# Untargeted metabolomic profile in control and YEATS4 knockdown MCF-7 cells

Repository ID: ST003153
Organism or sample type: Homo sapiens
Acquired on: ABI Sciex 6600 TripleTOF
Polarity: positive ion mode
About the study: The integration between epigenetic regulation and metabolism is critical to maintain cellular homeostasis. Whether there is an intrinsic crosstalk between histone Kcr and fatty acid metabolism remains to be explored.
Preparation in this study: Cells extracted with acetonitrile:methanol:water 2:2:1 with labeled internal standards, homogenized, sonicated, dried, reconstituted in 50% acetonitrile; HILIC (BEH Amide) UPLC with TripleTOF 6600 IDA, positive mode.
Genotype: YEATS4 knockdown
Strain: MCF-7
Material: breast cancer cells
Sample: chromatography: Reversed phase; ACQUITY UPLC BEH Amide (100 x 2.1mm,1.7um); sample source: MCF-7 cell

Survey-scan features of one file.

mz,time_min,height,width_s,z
170.038,5.43,3.0e4,4,1
132.082,5.44,3.7e6,4,1
263.156,5.44,9.7e4,4,1
173.027,5.44,2.5e4,3,-
247.067,5.45,1.2e5,3,-
114.069,5.45,3.0e4,4,-
154.063,5.47,3.0e4,5,-
120.070,5.48,3.2e5,3,-
102.058,5.48,1.1e5,3,1
136.052,5.48,3.1e4,3,-
731.354,5.48,1.8e4,3,-
74.062,5.49,1.4e5,3,1
446.128,5.49,1.1e5,3,-
164.036,5.50,4.6e5,4,1
327.063,5.50,5.8e4,3,-
387.089,5.50,4.7e4,3,1
141.989,5.50,1.7e4,3,-
352.011,5.51,6.6e4,4,1
268.025,5.51,4.5e4,3,-
246.041,5.51,3.0e4,4,-
357.076,5.51,2.5e4,3,-
234.927,5.51,2.1e4,4,-
328.050,5.53,1.5e5,5,1
134.023,5.53,5.5e4,6,-
410.056,5.53,1.9e4,5,-
298.038,5.54,6.4e4,7,1
162.118,5.54,6.2e4,5,-
574.069,5.54,3.0e4,6,1
492.062,5.54,2.6e4,7,1
184.101,5.56,1.2e5,5,1
462.050,5.56,1.7e4,7,-
292.972,5.57,3.2e5,7,1
544.058,5.57,2.1e4,6,1
269.011,5.58,2.3e6,6,1
187.003,5.58,1.0e6,7,1
515.030,5.58,6.8e5,4,1
433.023,5.58,6.7e5,5,1
597.036,5.58,3.8e5,4,1
538.993,5.58,3.3e5,6,1
620.999,5.58,3.0e5,5,1
